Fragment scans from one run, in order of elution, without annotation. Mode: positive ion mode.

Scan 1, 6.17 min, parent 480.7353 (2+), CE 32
(70.065) 7 | (72.081) 24 | (84.045) 6 | (84.081) 100 | (85.084) 20 | (86.096) 14 | (101.107) 14 | (102.111) 6 | (110.071) 13 | (127.087) 5 | (129.102) 12 | (186.125) 6 | (187.108) 46 | (193.170) 10 | (194.175) 10 | (215.102) 16 | (268.130) 7 | (333.230) 6 | (339.163) 10 | (350.233) 6 | (351.237) 23 | (409.173) 10 | (436.325) 48 | (462.305) 18 | (463.296) 7 | (532.273) 16 | (647.309) 10 | (746.368) 11.

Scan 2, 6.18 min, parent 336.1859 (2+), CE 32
(84.081) 85 | (84.413) 53 | (90.799) 52 | (90.813) 65 | (247.105) 75 | (313.182) 100 | (322.913) 85 | (327.176) 72.

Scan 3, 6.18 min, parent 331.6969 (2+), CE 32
(56.240) 24 | (70.065) 34 | (72.081) 69 | (84.044) 96 | (84.080) 55 | (85.047) 22 | (91.308) 26 | (92.558) 24 | (98.096) 28 | (110.071) 100 | (136.072) 25 | (272.219) 54 | (301.134) 31 | (302.786) 38 | (312.180) 28 | (322.688) 49 | (534.223) 31.

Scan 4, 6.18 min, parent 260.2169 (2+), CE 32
(58.065) 22 | (60.081) 4 | (71.086) 7 | (84.081) 25 | (85.028) 47 | (98.097) 5 | (99.081) 4 | (112.112) 33 | (131.617) 3 | (138.626) 6 | (148.112) 4 | (157.119) 4 | (169.102) 3 | (187.111) 3 | (201.112) 20 | (205.122) 5 | (214.170) 15 | (214.671) 4 | (223.175) 10 | (251.704) 100 | (252.205) 28 | (260.219) 32 | (301.219) 3 | (319.229) 2 | (374.267) 3 | (391.296) 27 | (392.300) 5 | (462.368) 8.

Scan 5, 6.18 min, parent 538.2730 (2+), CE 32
(84.044) 8 | (84.081) 17 | (86.096) 100 | (106.050) 9 | (201.124) 8 | (219.134) 15 | (222.149) 5 | (334.239) 10 | (352.248) 23 | (372.198) 6 | (372.667) 9 | (406.699) 6 | (415.212) 15 | (420.700) 6 | (429.209) 18 | (429.709) 5 | (435.325) 6 | (436.309) 5 | (471.755) 8 | (481.329) 7 | (485.751) 7 | (520.339) 8 | (529.259) 6 | (629.301) 5 | (744.328) 41 | (745.325) 11 | (857.412) 37 | (858.419) 11.

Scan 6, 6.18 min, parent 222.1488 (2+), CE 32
(55.055) 7 | (67.054) 4 | (69.070) 7 | (84.081) 23 | (86.097) 6 | (93.070) 4 | (131.085) 6 | (135.104) 4 | (144.110) 12 | (151.119) 5 | (160.105) 5 | (165.116) 8 | (166.104) 11 | (173.112) 15 | (187.110) 6 | (191.149) 5 | (200.154) 22 | (200.656) 7 | (204.138) 5 | (207.034) 6 | (213.143) 22 | (213.644) 6 | (222.150) 48 | (225.043) 100 | (227.021) 9 | (382.273) 4 | (408.252) 3 | (426.266) 5.

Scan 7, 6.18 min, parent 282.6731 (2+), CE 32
(69.070) 3 | (70.065) 6 | (81.070) 2 | (112.087) 4 | (154.590) 3 | (160.591) 2 | (161.597) 9 | (173.599) 3 | (175.120) 4 | (208.620) 3 | (217.624) 10 | (218.125) 2 | (222.635) 2 | (224.630) 4 | (232.138) 3 | (238.630) 2 | (250.667) 2 | (252.655) 2 | (264.663) 32 | (265.164) 9 | (273.668) 100 | (274.169) 30 | (274.237) 2 | (282.673) 35 | (285.010) 5 | (300.064) 6 | (301.058) 4 | (390.230) 2.

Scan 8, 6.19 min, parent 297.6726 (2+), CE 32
(73.047) 13 | (84.044) 10 | (84.080) 9 | (85.028) 14 | (88.039) 11 | (110.071) 8 | (116.035) 5 | (130.050) 9 | (134.045) 21 | (191.628) 20 | (199.147) 5 | (225.042) 8 | (233.145) 8 | (247.654) 13 | (256.658) 8 | (265.019) 24 | (267.000) 13 | (274.160) 44 | (274.662) 15 | (279.661) 9 | (281.051) 74 | (282.051) 20 | (283.031) 61 | (284.030) 18 | (285.045) 5 | (288.667) 11 | (300.062) 100 | (415.291) 21.

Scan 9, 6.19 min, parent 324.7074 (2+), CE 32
(72.081) 10 | (82.927) 4 | (84.080) 5 | (95.060) 5 | (110.071) 32 | (114.103) 18 | (131.804) 4 | (156.077) 24 | (168.127) 7 | (203.581) 5 | (215.639) 5 | (250.187) 11 | (265.106) 33 | (279.710) 22 | (280.210) 11 | (302.713) 100 | (303.217) 19 | (310.928) 5 | (315.701) 4 | (336.250) 5 | (390.298) 9 | (449.349) 12 | (491.329) 4.

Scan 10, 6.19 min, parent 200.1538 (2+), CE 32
(55.055) 12 | (69.070) 16 | (81.070) 11 | (84.081) 22 | (84.960) 31 | (86.097) 32 | (99.080) 9 | (138.110) 19 | (144.081) 27 | (149.119) 14 | (150.108) 9 | (151.118) 15 | (154.965) 10 | (155.039) 14 | (158.018) 11 | (159.013) 26 | (170.125) 12 | (172.111) 16 | (173.049) 55 | (183.913) 16 | (191.058) 14 | (191.149) 100 | (191.650) 23 | (200.154) 67 | (202.158) 9 | (299.214) 11 | (364.261) 15 | (382.271) 18.

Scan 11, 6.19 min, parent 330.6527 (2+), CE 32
(56.050) 20 | (72.081) 69 | (73.731) 13 | (84.045) 82 | (95.963) 13 | (110.072) 100 | (123.079) 21 | (134.047) 15 | (151.076) 49 | (284.106) 17 | (301.131) 32 | (330.652) 28 | (400.193) 21 | (502.684) 15 | (533.242) 18 | (534.238) 17.

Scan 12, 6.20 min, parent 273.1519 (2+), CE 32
(69.070) 4 | (75.576) 4 | (85.572) 4 | (110.072) 18 | (114.503) 4 | (151.068) 6 | (156.078) 10 | (167.089) 5 | (176.095) 6 | (199.096) 10 | (202.874) 6 | (202.912) 15 | (206.107) 7 | (216.175) 5 | (218.867) 7 | (220.880) 5 | (230.910) 6 | (232.138) 25 | (232.643) 5 | (240.893) 7 | (241.146) 15 | (246.138) 6 | (255.142) 100 | (255.643) 24 | (258.901) 26 | (264.146) 87 | (264.648) 27.

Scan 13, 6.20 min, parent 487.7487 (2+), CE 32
(70.065) 26 | (72.081) 54 | (84.044) 23 | (84.081) 20 | (86.096) 78 | (88.039) 14 | (102.055) 20 | (110.072) 38 | (120.081) 29 | (129.102) 22 | (141.101) 18 | (142.086) 15 | (156.102) 19 | (169.097) 17 | (186.124) 59 | (187.108) 21 | (201.123) 100 | (202.131) 14 | (214.120) 25 | (229.117) 25 | (259.092) 13 | (444.286) 55 | (532.271) 40 | (643.282) 25 | (661.312) 20 | (746.380) 24 | (756.354) 21 | (760.383) 37.

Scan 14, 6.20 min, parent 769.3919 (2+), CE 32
(110.071) 15 | (126.056) 3 | (129.103) 12 | (156.076) 3 | (167.083) 3 | (185.093) 4 | (204.135) 4 | (215.849) 3 | (216.098) 3 | (235.120) 6 | (310.175) 3 | (389.255) 3 | (407.232) 5 | (601.325) 5 | (623.369) 6 | (646.372) 3 | (646.622) 3 | (657.337) 5 | (699.861) 4 | (720.581) 2 | (746.837) 3 | (759.880) 3 | (760.379) 5 | (769.396) 100 | (861.458) 7 | (861.796) 4 | (985.558) 2 | (1216.599) 2.

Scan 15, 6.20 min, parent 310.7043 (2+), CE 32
(84.081) 43 | (110.071) 9 | (130.087) 9 | (156.077) 6 | (222.155) 7 | (247.182) 3 | (248.188) 5 | (255.694) 3 | (256.186) 11 | (256.688) 3 | (257.194) 20 | (257.694) 6 | (265.191) 21 | (265.692) 7 | (278.696) 10 | (279.189) 45 | (279.690) 14 | (287.702) 9 | (288.195) 14 | (288.698) 5 | (301.700) 3 | (310.705) 100 | (318.243) 3 | (336.253) 22 | (337.258) 4 | (445.319) 4 | (465.331) 6 | (491.322) 6.

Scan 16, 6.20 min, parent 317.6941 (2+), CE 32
(81.070) 6 | (84.081) 50 | (86.096) 13 | (110.071) 98 | (129.102) 23 | (130.087) 14 | (147.113) 12 | (156.076) 22 | (185.096) 5 | (201.127) 8 | (231.136) 5 | (249.135) 5 | (266.162) 24 | (284.171) 36 | (285.174) 6 | (290.676) 9 | (291.177) 7 | (297.185) 14 | (299.683) 39 | (300.185) 14 | (308.688) 57 | (309.189) 19 | (315.196) 27 | (317.694) 100 | (333.207) 9 | (424.256) 8 | (442.270) 7 | (470.265) 5.

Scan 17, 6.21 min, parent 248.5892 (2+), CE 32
(70.065) 18 | (84.959) 8 | (86.096) 18 | (90.055) 10 | (114.056) 8 | (136.075) 15 | (169.061) 14 | (174.901) 10 | (177.571) 12 | (178.069) 13 | (187.073) 58 | (187.575) 9 | (203.573) 39 | (205.074) 9 | (206.061) 8 | (212.578) 28 | (218.064) 9 | (220.905) 8 | (225.018) 13 | (227.071) 8 | (227.139) 8 | (234.955) 17 | (239.585) 17 | (243.030) 19 | (248.589) 100 | (310.109) 10 | (336.127) 10 | (381.148) 14.

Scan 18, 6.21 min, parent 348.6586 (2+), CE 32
(70.065) 20 | (84.044) 25 | (110.071) 35 | (120.081) 100 | (121.084) 6 | (130.050) 6 | (136.062) 4 | (162.104) 5 | (166.061) 18 | (186.091) 16 | (195.088) 10 | (197.099) 5 | (205.073) 4 | (207.125) 9 | (211.096) 10 | (219.609) 14 | (231.113) 95 | (232.115) 9 | (235.119) 52 | (236.125) 4 | (259.109) 8 | (292.140) 6 | (341.158) 11 | (351.140) 22 | (420.199) 12 | (421.185) 6 | (438.210) 21 | (439.211) 4.

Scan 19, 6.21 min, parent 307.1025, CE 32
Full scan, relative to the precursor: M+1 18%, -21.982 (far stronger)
(62.982) 1 | (77.968) 1 | (84.081) 1 | (86.096) 1 | (116.993) 1 | (144.003) 1 | (149.069) 3 | (158.019) 7 | (160.035) 4 | (215.040) 1 | (216.048) 34 | (263.113) 1 | (302.788) 1 | (307.103) 100.

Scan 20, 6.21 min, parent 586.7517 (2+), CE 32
(84.045) 12 | (84.081) 11 | (86.097) 30 | (110.071) 57 | (120.081) 28 | (129.102) 13 | (141.103) 8 | (156.103) 12 | (175.120) 14 | (201.124) 82 | (253.093) 17 | (357.669) 13 | (368.116) 8 | (415.184) 14 | (415.689) 8 | (462.245) 22 | (472.697) 46 | (473.198) 18 | (529.238) 19 | (529.747) 8 | (577.273) 16 | (577.750) 7 | (578.239) 9 | (583.491) 8 | (586.753) 100 | (714.336) 15 | (944.384) 25 | (945.374) 8.

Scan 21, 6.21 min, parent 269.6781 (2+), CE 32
(55.055) 5 | (67.055) 5 | (70.065) 6 | (84.081) 49 | (112.112) 7 | (120.081) 7 | (172.094) 5 | (178.070) 5 | (187.075) 9 | (195.624) 6 | (203.573) 7 | (204.628) 7 | (205.072) 5 | (212.579) 5 | (216.630) 4 | (225.017) 5 | (228.667) 10 | (239.585) 9 | (248.587) 14 | (251.665) 54 | (252.169) 14 | (260.671) 100 | (261.173) 28 | (269.680) 9 | (373.250) 11 | (391.265) 9 | (392.232) 5 | (404.272) 5.

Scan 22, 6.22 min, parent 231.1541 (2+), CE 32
(68.134) 11 | (72.081) 26 | (84.044) 26 | (84.081) 36 | (84.960) 21 | (103.787) 11 | (104.125) 11 | (120.081) 100 | (151.818) 10 | (165.901) 12 | (170.915) 19 | (171.013) 12 | (173.112) 13 | (183.913) 37 | (186.092) 38 | (188.921) 14 | (198.985) 14 | (199.024) 27 | (200.154) 48 | (200.655) 13 | (213.161) 27 | (216.921) 17 | (217.030) 41 | (222.148) 64 | (222.654) 16 | (389.276) 25.

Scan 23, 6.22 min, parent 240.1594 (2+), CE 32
(59.053) 18 | (63.414) 15 | (84.080) 22 | (129.103) 18 | (135.982) 15 | (147.849) 16 | (152.351) 15 | (159.351) 17 | (173.114) 19 | (181.918) 74 | (199.927) 21 | (200.155) 39 | (222.149) 100 | (226.046) 59 | (227.023) 30 | (229.003) 33 | (242.036) 28 | (243.021) 28 | (278.209) 18 | (442.412) 18.

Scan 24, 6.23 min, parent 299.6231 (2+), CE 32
(61.131) 6 | (70.050) 6 | (73.047) 10 | (84.081) 9 | (86.096) 61 | (88.039) 9 | (110.070) 7 | (120.366) 6 | (156.101) 9 | (159.073) 7 | (166.086) 9 | (253.118) 17 | (255.613) 15 | (265.018) 20 | (267.010) 13 | (281.051) 100 | (282.053) 29 | (283.042) 54 | (284.035) 9 | (285.026) 23 | (302.060) 27 | (342.538) 7 | (343.299) 6.

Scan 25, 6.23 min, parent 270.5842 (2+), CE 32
(70.065) 21 | (86.097) 35 | (88.039) 10 | (90.055) 9 | (114.055) 10 | (124.040) 9 | (156.103) 12 | (166.087) 10 | (169.061) 24 | (177.571) 10 | (178.069) 24 | (187.073) 61 | (203.573) 37 | (204.071) 10 | (205.073) 25 | (206.063) 10 | (212.579) 23 | (225.017) 19 | (227.067) 15 | (239.584) 73 | (240.082) 24 | (243.028) 23 | (248.589) 100 | (249.092) 24 | (253.118) 9 | (310.108) 11 | (328.116) 12 | (381.145) 11.

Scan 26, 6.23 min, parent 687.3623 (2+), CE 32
(120.081) 5 | (129.102) 17 | (166.087) 2 | (185.092) 2 | (197.102) 2 | (214.124) 2 | (217.083) 1 | (222.124) 2 | (240.133) 2 | (277.118) 2 | (423.205) 1 | (479.214) 3 | (569.303) 1 | (604.823) 3 | (605.318) 2 | (613.831) 2 | (614.332) 1 | (615.655) 1 | (678.359) 3 | (678.848) 2 | (687.364) 100 | (782.428) 1 | (805.422) 5 | (806.421) 2 | (867.499) 2 | (895.514) 2 | (933.515) 1 | (1134.591) 2.

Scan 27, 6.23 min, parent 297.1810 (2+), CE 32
(73.047) 3 | (87.055) 5 | (99.008) 2 | (110.071) 2 | (209.130) 2 | (217.643) 3 | (226.649) 12 | (227.150) 3 | (235.655) 7 | (242.169) 3 | (258.655) 4 | (259.158) 2 | (265.019) 7 | (265.170) 4 | (265.670) 3 | (266.990) 3 | (274.179) 10 | (274.679) 3 | (279.662) 7 | (281.050) 20 | (283.030) 19 | (285.046) 2 | (288.668) 10 | (297.185) 8 | (299.062) 100 | (300.063) 7 | (433.305) 3 | (479.313) 5.

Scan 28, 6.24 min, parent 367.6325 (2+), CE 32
(65.922) 13 | (70.065) 27 | (84.044) 16 | (84.081) 22 | (89.031) 14 | (110.071) 32 | (196.575) 22 | (252.090) 37 | (302.777) 15 | (303.604) 60 | (336.122) 21 | (345.118) 100 | (345.622) 18 | (359.120) 25 | (367.628) 83.

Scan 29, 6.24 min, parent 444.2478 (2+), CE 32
(70.028) 3 | (70.065) 5 | (83.060) 3 | (84.044) 7 | (84.081) 9 | (86.097) 4 | (88.039) 8 | (93.045) 3 | (102.056) 3 | (110.071) 100 | (111.073) 4 | (122.072) 3 | (129.102) 10 | (133.061) 3 | (136.674) 3 | (150.067) 3 | (167.092) 8 | (195.087) 18 | (350.656) 3 | (418.293) 4 | (444.248) 98 | (481.327) 3 | (490.217) 8 | (560.357) 6 | (693.400) 7 | (750.425) 18 | (751.433) 5.

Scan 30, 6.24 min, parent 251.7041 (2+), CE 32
(58.066) 7 | (66.066) 3 | (84.081) 21 | (84.961) 3 | (98.984) 3 | (112.112) 32 | (138.053) 3 | (138.625) 3 | (148.112) 3 | (149.341) 3 | (188.969) 20 | (202.985) 4 | (204.963) 4 | (206.980) 29 | (207.981) 4 | (208.958) 4 | (214.170) 13 | (214.670) 5 | (218.980) 19 | (220.997) 6 | (222.986) 4 | (223.176) 12 | (236.992) 30 | (237.904) 5 | (237.989) 5 | (251.704) 100 | (391.299) 27 | (392.304) 4.

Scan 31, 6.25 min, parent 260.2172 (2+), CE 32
(58.065) 18 | (84.081) 25 | (85.029) 11 | (98.097) 4 | (99.081) 4 | (112.112) 29 | (138.626) 5 | (148.113) 3 | (157.119) 4 | (185.931) 2 | (187.112) 3 | (201.115) 4 | (205.123) 4 | (213.961) 2 | (214.170) 14 | (214.668) 2 | (223.174) 7 | (223.679) 2 | (227.939) 3 | (251.643) 3 | (251.704) 100 | (252.205) 28 | (301.215) 2 | (334.240) 4 | (374.271) 4 | (391.296) 28 | (392.298) 6 | (462.373) 8.

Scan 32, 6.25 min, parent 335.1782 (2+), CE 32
(107.049) 11 | (110.071) 15 | (119.050) 16 | (123.044) 25 | (147.044) 17 | (156.078) 3 | (160.088) 2 | (165.055) 24 | (220.139) 3 | (271.163) 3 | (280.169) 16 | (280.668) 7 | (289.173) 11 | (289.675) 4 | (294.166) 3 | (303.171) 26 | (303.669) 11 | (312.176) 70 | (312.677) 21 | (326.172) 18 | (326.675) 6 | (332.223) 8 | (335.180) 100 | (350.234) 14 | (351.238) 2 | (441.292) 2 | (459.300) 4 | (505.304) 3.

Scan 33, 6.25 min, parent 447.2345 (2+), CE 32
(70.065) 5 | (77.700) 5 | (84.045) 10 | (84.081) 48 | (86.097) 6 | (88.039) 18 | (105.070) 6 | (110.072) 33 | (129.103) 43 | (134.045) 18 | (136.086) 7 | (195.086) 13 | (318.587) 6 | (380.718) 11 | (429.221) 6 | (429.723) 8 | (438.230) 100 | (438.732) 30 | (441.234) 6 | (442.272) 20 | (447.229) 98 | (527.279) 7.

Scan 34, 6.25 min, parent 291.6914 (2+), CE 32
(70.065) 18 | (74.060) 74 | (84.045) 34 | (84.081) 39 | (102.055) 44 | (120.065) 98 | (120.082) 81 | (130.050) 44 | (172.603) 19 | (208.882) 26 | (218.868) 92 | (219.871) 37 | (220.887) 31 | (228.168) 47 | (237.176) 51 | (259.683) 23 | (261.891) 62 | (273.685) 51 | (277.922) 74 | (334.239) 40 | (417.310) 100 | (435.328) 36.

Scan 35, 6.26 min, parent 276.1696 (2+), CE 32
(55.224) 16 | (84.080) 73 | (93.070) 20 | (107.086) 18 | (127.077) 28 | (135.080) 35 | (148.819) 16 | (214.153) 19 | (221.159) 18 | (223.158) 24 | (224.167) 25 | (235.156) 34 | (249.155) 32 | (258.160) 58 | (267.165) 34 | (276.168) 100 | (335.232) 41 | (353.242) 31.

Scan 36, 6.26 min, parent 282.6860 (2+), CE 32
(56.050) 12 | (74.060) 40 | (84.045) 16 | (84.081) 32 | (102.056) 37 | (110.071) 16 | (112.077) 15 | (112.112) 15 | (120.066) 66 | (129.139) 20 | (130.050) 17 | (228.166) 15 | (236.171) 62 | (236.671) 12 | (237.172) 34 | (253.883) 29 | (259.173) 81 | (259.679) 26 | (264.154) 13 | (268.922) 16 | (268.981) 22 | (273.678) 12 | (285.009) 73 | (300.061) 100 | (301.062) 58 | (334.240) 24 | (417.312) 74 | (418.315) 19.

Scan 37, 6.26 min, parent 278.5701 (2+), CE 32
(61.028) 15 | (72.938) 16 | (86.096) 21 | (89.083) 19 | (90.948) 19 | (132.960) 18 | (149.024) 100 | (205.987) 20 | (208.885) 21 | (209.595) 17 | (230.175) 35 | (264.873) 28 | (344.968) 18.

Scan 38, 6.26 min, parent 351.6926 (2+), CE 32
(84.044) 67 | (86.097) 100 | (101.071) 24 | (129.066) 10 | (132.102) 30 | (145.061) 6 | (171.113) 16 | (184.073) 5 | (197.129) 16 | (198.088) 6 | (208.120) 5 | (213.110) 8 | (216.099) 5 | (222.115) 6 | (228.135) 9 | (230.629) 5 | (242.150) 8 | (243.134) 14 | (255.121) 7 | (297.157) 7 | (302.661) 6 | (311.664) 9 | (312.123) 5 | (315.167) 6 | (332.194) 5 | (426.204) 6 | (443.221) 6 | (460.250) 6.

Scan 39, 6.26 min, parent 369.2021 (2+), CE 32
(51.756) 14 | (64.862) 17 | (65.948) 17 | (67.055) 16 | (76.602) 17 | (80.437) 16 | (84.081) 96 | (86.096) 17 | (108.046) 17 | (110.071) 19 | (112.113) 20 | (114.055) 23 | (135.118) 17 | (147.116) 39 | (161.133) 30 | (227.140) 100 | (255.135) 25 | (302.825) 16 | (338.207) 16 | (341.220) 17 | (360.197) 73 | (360.698) 41 | (400.827) 20.

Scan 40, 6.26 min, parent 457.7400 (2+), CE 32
(70.065) 17 | (84.081) 14 | (86.096) 33 | (88.039) 10 | (110.071) 82 | (112.112) 34 | (114.055) 19 | (129.103) 12 | (130.065) 8 | (159.095) 9 | (166.086) 20 | (167.118) 7 | (209.129) 24 | (227.139) 100 | (228.142) 10 | (253.092) 16 | (255.135) 14 | (421.716) 22 | (422.214) 9 | (442.544) 12 | (442.879) 8 | (462.240) 12 | (527.743) 10 | (536.250) 45 | (536.756) 22 | (537.249) 9 | (590.341) 10 | (705.363) 7.

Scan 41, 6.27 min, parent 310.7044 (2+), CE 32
(51.716) 15 | (66.068) 12 | (84.060) 18 | (84.081) 42 | (86.096) 18 | (110.072) 52 | (136.076) 19 | (147.078) 18 | (156.079) 25 | (208.883) 25 | (219.869) 15 | (225.038) 15 | (237.630) 13 | (246.869) 15 | (265.193) 16 | (279.187) 33 | (279.690) 16 | (284.880) 18 | (296.914) 24 | (301.181) 22 | (302.668) 36 | (302.792) 23 | (310.704) 100 | (336.251) 20 | (615.207) 16.

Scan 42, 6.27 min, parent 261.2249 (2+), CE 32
(58.065) 20 | (70.065) 2 | (84.081) 22 | (98.096) 4 | (99.080) 2 | (112.112) 26 | (113.115) 2 | (129.138) 2 | (144.128) 3 | (201.180) 6 | (207.138) 3 | (214.170) 2 | (215.177) 10 | (215.680) 2 | (224.182) 10 | (224.685) 2 | (252.205) 10 | (252.712) 100 | (253.213) 26 | (261.225) 54 | (303.233) 4 | (321.244) 2 | (336.254) 2 | (376.286) 5 | (393.311) 25 | (394.317) 5 | (464.385) 9 | (465.390) 2.

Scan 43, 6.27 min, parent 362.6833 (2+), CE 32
(86.096) 100 | (87.100) 5 | (132.102) 4 | (143.118) 5 | (171.113) 11 | (242.075) 2 | (297.129) 2 | (324.125) 5 | (335.064) 5 | (352.121) 3 | (353.113) 2 | (354.174) 4 | (362.681) 8 | (370.132) 10 | (441.171) 5 | (452.180) 3 | (453.174) 3 | (480.188) 2 | (481.160) 2 | (498.190) 16 | (499.198) 3 | (554.251) 12 | (555.250) 2 | (565.265) 2 | (593.258) 3 | (594.253) 5 | (611.275) 33 | (612.280) 7.

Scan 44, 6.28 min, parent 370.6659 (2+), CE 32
(84.044) 6 | (86.096) 32 | (101.072) 3 | (170.550) 5 | (212.086) 7 | (218.086) 7 | (227.092) 28 | (227.138) 3 | (227.589) 8 | (241.088) 8 | (250.095) 4 | (257.583) 4 | (267.117) 10 | (282.608) 3 | (283.106) 5 | (291.124) 13 | (291.614) 33 | (292.115) 6 | (305.116) 8 | (305.611) 21 | (306.113) 4 | (314.124) 100 | (314.627) 24 | (326.188) 16 | (353.144) 4 | (362.154) 8 | (370.665) 84 | (451.158) 4.

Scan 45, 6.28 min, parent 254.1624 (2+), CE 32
(69.070) 6 | (70.065) 11 | (112.087) 9 | (114.103) 11 | (116.085) 5 | (123.093) 5 | (132.080) 4 | (145.086) 7 | (149.107) 6 | (158.114) 21 | (158.615) 3 | (167.118) 27 | (167.619) 5 | (175.119) 6 | (180.107) 17 | (187.115) 9 | (189.112) 7 | (201.115) 4 | (214.157) 38 | (214.659) 11 | (223.162) 27 | (223.665) 7 | (227.147) 6 | (236.152) 100 | (236.653) 22 | (245.158) 63 | (245.659) 17 | (254.161) 10.

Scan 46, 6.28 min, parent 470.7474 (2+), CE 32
(70.065) 10 | (74.060) 41 | (84.045) 25 | (84.081) 16 | (86.097) 11 | (101.071) 9 | (102.055) 14 | (106.050) 7 | (110.071) 26 | (120.081) 9 | (129.103) 13 | (140.071) 32 | (163.072) 7 | (168.066) 17 | (185.093) 14 | (203.103) 98 | (231.097) 56 | (449.525) 8 | (452.735) 8 | (455.530) 17 | (461.743) 26 | (462.242) 11 | (470.751) 35 | (623.366) 14 | (692.387) 8 | (710.399) 100 | (711.405) 29 | (839.430) 10.

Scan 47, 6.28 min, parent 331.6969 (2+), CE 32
(70.065) 22 | (81.071) 12 | (84.081) 8 | (91.055) 9 | (93.071) 9 | (110.071) 35 | (112.087) 16 | (119.086) 8 | (140.083) 8 | (156.078) 21 | (156.592) 25 | (157.108) 12 | (175.119) 68 | (183.116) 8 | (292.661) 9 | (294.169) 8 | (297.184) 9 | (304.682) 21 | (305.180) 7 | (312.179) 100 | (313.178) 15 | (313.686) 77 | (314.188) 25 | (314.691) 7 | (315.195) 11 | (322.691) 73 | (323.194) 26 | (331.697) 59.

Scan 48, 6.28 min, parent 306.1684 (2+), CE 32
(84.044) 23 | (84.081) 10 | (85.029) 5 | (86.096) 100 | (102.056) 8 | (110.071) 48 | (130.050) 52 | (141.102) 21 | (148.062) 13 | (159.093) 11 | (166.063) 5 | (187.087) 6 | (213.098) 82 | (213.143) 5 | (216.047) 19 | (237.134) 16 | (272.175) 7 | (273.681) 7 | (287.679) 6 | (296.681) 5 | (312.166) 22 | (334.242) 6 | (399.303) 6 | (417.308) 25 | (418.315) 7 | (423.212) 8 | (435.320) 9 | (498.246) 17.

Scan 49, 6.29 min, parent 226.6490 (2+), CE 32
(66.527) 6 | (84.081) 19 | (84.960) 17 | (88.825) 7 | (90.977) 9 | (93.071) 7 | (127.124) 8 | (135.584) 19 | (139.087) 30 | (149.108) 8 | (159.015) 8 | (164.083) 8 | (164.603) 8 | (170.605) 17 | (177.615) 16 | (182.989) 7 | (191.117) 10 | (204.138) 9 | (209.128) 15 | (212.948) 13 | (217.644) 45 | (218.144) 12 | (226.650) 100 | (228.996) 39 | (230.012) 8 | (377.260) 9 | (395.272) 11 | (419.944) 6.

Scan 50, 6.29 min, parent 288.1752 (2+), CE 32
(55.054) 9 | (84.044) 26 | (84.081) 20 | (87.055) 35 | (88.039) 27 | (98.024) 16 | (99.008) 10 | (99.044) 14 | (110.072) 10 | (130.050) 61 | (199.148) 14 | (217.643) 29 | (218.137) 18 | (226.649) 100 | (227.149) 23 | (235.653) 34 | (249.655) 14 | (250.149) 10 | (258.657) 18 | (265.664) 9 | (332.221) 10 | (334.237) 13 | (398.234) 9 | (415.291) 42 | (416.289) 14 | (417.304) 25 | (433.306) 15 | (461.305) 39.

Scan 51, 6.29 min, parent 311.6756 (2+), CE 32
(59.586) 8 | (70.065) 15 | (72.350) 9 | (84.044) 16 | (84.081) 20 | (86.096) 19 | (110.072) 20 | (112.112) 11 | (141.498) 9 | (175.119) 21 | (202.872) 9 | (213.100) 17 | (237.133) 11 | (246.625) 9 | (293.669) 31 | (294.163) 13 | (296.917) 16 | (302.672) 100 | (303.172) 33 | (311.679) 20 | (315.888) 13 | (413.258) 10 | (520.973) 10.

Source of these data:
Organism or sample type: Homo sapiens
MS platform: Thermo Q Exactive HF-X Orbitrap
Preparation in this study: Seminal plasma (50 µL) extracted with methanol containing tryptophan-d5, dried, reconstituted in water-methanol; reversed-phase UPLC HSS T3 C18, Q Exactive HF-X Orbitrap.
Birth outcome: Live birth
Clinical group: normal semen quality
Material: seminal plasma
Run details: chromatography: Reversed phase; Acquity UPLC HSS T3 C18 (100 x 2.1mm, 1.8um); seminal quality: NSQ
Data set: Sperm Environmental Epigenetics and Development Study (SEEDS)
